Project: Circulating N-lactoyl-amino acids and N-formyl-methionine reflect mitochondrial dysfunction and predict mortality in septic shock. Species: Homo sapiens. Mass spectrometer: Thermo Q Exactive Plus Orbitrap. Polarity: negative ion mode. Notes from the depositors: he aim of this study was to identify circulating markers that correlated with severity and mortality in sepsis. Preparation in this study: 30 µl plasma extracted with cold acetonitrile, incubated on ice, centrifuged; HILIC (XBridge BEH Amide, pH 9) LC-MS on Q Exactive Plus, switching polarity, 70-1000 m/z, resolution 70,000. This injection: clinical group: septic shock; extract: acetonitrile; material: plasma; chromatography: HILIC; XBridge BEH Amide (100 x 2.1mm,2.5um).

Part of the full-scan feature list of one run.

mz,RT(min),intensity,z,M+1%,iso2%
402.037,5.79,1.7e6,1,9,-
649.010,5.79,1.7e6,1,16,-
486.047,5.79,1.1e6,-,-,-
206.005,5.81,1.4e6,-,-,-
141.017,5.82,7.5e8,1,4,1
305.023,5.82,1.6e8,1,9,2
223.020,5.82,1.1e8,1,7,-
124.002,5.82,2.2e7,-,-,-
127.001,5.82,5.0e6,1,6,-
291.008,5.82,1.7e6,1,10,-
373.011,5.82,1.5e6,1,14,-
553.037,5.82,1.3e6,-,-,-
387.027,5.84,1.1e8,-,-,-
469.029,5.84,6.2e7,1,13,-
551.032,5.84,3.3e7,-,-,-
633.036,5.84,1.7e7,-,-,-
715.039,5.84,8.1e6,1,20,5
797.042,5.84,3.0e6,1,24,-
389.031,5.84,2.8e6,-,-,-
903.006,5.84,1.6e6,1,20,-
370.011,5.84,1.4e6,-,-,-
879.045,5.84,1.2e6,1,29,-
141.011,5.88,5.3e6,-,-,-
122.023,5.88,1.4e6,-,-,-
145.062,5.90,2.8e7,1,6,-
227.065,5.90,2.4e7,1,8,1
309.068,5.90,7.3e6,1,9,-
391.071,5.90,5.8e6,1,11,-
473.074,5.90,4.0e6,1,15,-
141.073,5.90,3.4e6,-,-,-
555.077,5.90,2.6e6,1,19,-
167.044,5.90,1.7e6,-,-,-
127.051,5.90,1.4e6,-,-,-
140.999,5.90,1.1e6,-,-,-
637.080,5.92,1.7e6,1,17,-
249.047,5.92,1.5e6,-,-,-
107.045,5.96,3.2e6,-,-,-
236.065,5.96,2.7e6,1,10,-
189.049,5.98,6.4e6,-,-,-
271.052,5.98,1.4e6,-,-,-
104.036,5.98,1.3e6,-,-,-
107.046,6.00,4.1e6,-,-,-
140.962,6.00,3.6e6,-,-,-
186.038,6.00,2.2e6,-,-,-
353.055,6.00,1.3e6,-,-,-
435.058,6.00,1.1e6,-,-,-
213.049,6.02,2.2e6,1,7,-
131.046,6.02,1.9e6,-,-,-
193.035,6.05,4.4e6,1,8,-
141.022,6.05,3.3e6,-,-,-
275.039,6.05,2.0e6,-,-,-
215.068,6.05,1.2e6,-,-,-
146.046,6.09,1.6e6,-,-,-
161.046,6.11,5.0e6,1,6,-
256.092,6.11,3.3e6,1,11,-
341.109,6.11,3.1e6,1,14,-
174.088,6.11,3.0e6,-,-,-
101.025,6.11,1.3e6,-,-,-
338.095,6.11,1.2e6,-,-,-
179.056,6.11,1.1e6,-,-,-
141.012,6.13,4.8e6,1,3,-
401.130,6.13,1.9e6,1,14,-
423.112,6.13,1.9e6,1,17,-
141.012,6.15,5.0e6,1,3,-
141.071,6.17,1.6e6,-,-,-
122.022,6.19,1.9e6,-,-,-
633.036,6.21,1.7e7,1,17,5
388.030,6.21,1.3e7,-,-,-
715.039,6.21,8.5e6,1,18,6
141.023,6.21,5.5e6,1,5,-
127.001,6.21,4.6e6,-,-,-
739.000,6.21,3.6e6,1,19,8
797.042,6.21,2.6e6,1,27,9
141.024,6.21,2.4e6,1,10,-
288.008,6.21,1.6e6,-,-,-
225.024,6.21,1.4e6,1,8,-
879.045,6.21,1.2e6,1,27,-
615.995,6.21,1.1e6,-,-,-
181.010,6.23,1.7e7,1,5,1
345.016,6.23,1.2e7,1,8,2
263.013,6.23,9.0e6,1,7,-
427.019,6.23,7.0e6,1,13,-
574.994,6.23,6.7e6,1,12,4
656.997,6.23,5.9e6,1,21,5
509.022,6.23,5.1e6,1,12,-
552.036,6.23,5.1e6,-,-,-
492.991,6.23,4.8e6,1,13,-
410.988,6.23,4.5e6,1,10,3
821.003,6.23,2.1e6,1,28,-
471.034,6.23,2.0e6,1,14,-
591.025,6.23,1.4e6,-,-,-
328.985,6.25,1.8e6,1,8,-
99.007,6.27,1.4e7,1,2,-
246.981,6.27,1.9e6,-,-,-
179.056,6.28,1.2e8,1,6,1
239.078,6.28,6.6e7,1,9,2
145.062,6.28,7.1e6,-,-,-
89.025,6.28,6.3e6,-,-,-
215.033,6.28,6.3e6,-,-,-
195.051,6.28,5.7e6,-,-,-
161.046,6.28,5.3e6,1,7,-
107.046,6.28,3.8e6,-,-,-
222.062,6.28,3.4e6,1,8,-
181.072,6.28,3.3e6,-,-,-
193.035,6.28,2.8e6,-,-,-
165.040,6.28,2.0e6,-,-,-
92.035,6.28,2.0e6,-,-,-
155.066,6.28,1.8e6,-,-,-
174.088,6.28,1.8e6,-,-,-
87.009,6.28,1.8e6,-,-,-
131.083,6.28,1.6e6,-,-,-
94.981,6.28,1.5e6,-,-,-
119.017,6.28,1.3e6,-,-,-
104.036,6.28,1.2e6,-,-,-
155.002,6.28,1.2e6,-,-,-
417.038,6.30,5.4e6,1,22,11
499.041,6.30,2.3e6,1,24,17
375.027,6.30,1.7e6,1,17,13
313.053,6.32,8.2e7,1,19,13
156.023,6.32,2.1e7,2,14,-
335.035,6.32,2.0e7,1,20,13
157.022,6.32,3.3e6,2,10,-
649.095,6.32,1.5e6,1,47,32
291.084,6.34,9.3e6,1,11,2
133.014,6.34,6.9e6,1,4,-
343.995,6.34,3.7e6,1,12,-
136.033,6.34,3.5e6,-,-,-
627.113,6.34,1.5e6,1,52,36
166.015,6.34,1.3e6,1,7,-
315.042,6.36,4.5e6,1,10,2
112.937,6.38,2.0e6,-,-,-
135.030,6.40,1.9e6,-,-,-
142.020,6.42,1.8e6,-,-,-
171.041,6.44,1.6e6,1,6,-
112.937,6.51,4.1e6,-,-,-
200.945,6.53,1.2e6,-,-,-
96.960,6.55,2.1e8,1,0,4
194.928,6.55,8.6e7,1,0,9
216.910,6.55,6.0e6,-,-,-
118.942,6.55,3.8e6,-,-,-
176.917,6.55,1.6e6,-,-,-
336.859,6.55,1.5e6,-,-,-
195.927,6.55,1.3e6,-,-,-
89.025,6.57,1.9e6,-,-,-
173.009,6.61,1.6e6,1,8,-
133.014,6.63,3.6e6,-,-,-
129.019,6.63,2.0e6,1,5,-
136.033,6.63,1.8e6,-,-,-
389.051,6.65,1.9e7,1,11,4
313.066,6.66,6.1e6,1,9,-
605.157,6.66,1.6e6,1,26,-
145.038,6.68,8.7e6,-,-,-
583.174,6.68,2.1e6,1,23,-
123.043,6.68,1.6e6,-,-,-
913.212,6.68,1.5e6,1,24,-
291.084,6.70,1.0e9,1,11,2
621.121,6.70,1.3e7,1,22,5
343.995,6.70,3.2e6,1,12,-
72.772,6.70,2.9e6,-,-,-
273.073,6.70,2.4e6,1,12,-
247.094,6.70,1.9e6,1,17,-
951.159,6.70,1.3e6,1,37,-
88.040,6.70,1.1e6,-,-,-
329.031,6.72,1.8e8,1,10,2
164.012,6.72,1.4e8,2,11,-
659.068,6.72,6.4e6,1,21,4
329.532,6.72,4.5e6,-,-,-
166.008,6.72,3.2e6,2,13,-
494.049,6.72,3.2e6,2,36,-
351.012,6.72,3.1e6,1,12,-
333.023,6.72,3.0e6,1,16,-
191.020,6.78,1.9e8,1,7,1
111.009,6.78,1.3e7,1,5,1
173.009,6.80,3.7e6,1,7,-
294.993,6.80,1.3e6,1,8,-
96.970,6.98,2.7e6,-,-,-
239.017,7.08,4.9e6,1,6,9
96.970,7.14,2.6e6,-,-,-
96.970,7.25,2.5e6,-,-,-
89.025,7.25,1.7e6,-,-,-
194.103,7.27,1.8e6,1,8,-
96.970,7.35,2.6e6,-,-,-
89.025,7.46,1.8e6,-,-,-
173.104,8.08,3.6e6,1,7,-
131.083,8.12,2.5e6,1,6,-
315.042,8.14,1.4e6,1,11,-
145.098,8.16,1.5e7,1,0,-
96.970,8.26,2.3e6,-,-,-
89.025,8.26,1.8e6,-,-,-
172.958,8.35,1.4e6,-,-,-
111.009,8.77,1.4e6,-,-,-
96.970,8.84,2.1e6,-,-,-
111.009,8.84,1.4e6,-,-,-
111.009,9.01,1.4e6,-,-,-
96.970,9.03,2.1e6,-,-,-
343.995,9.16,8.8e6,1,12,-
96.970,10.18,1.6e6,-,-,-
89.025,10.55,1.7e6,-,-,-
172.958,10.66,2.3e6,-,-,-
96.970,11.01,1.5e6,-,-,-
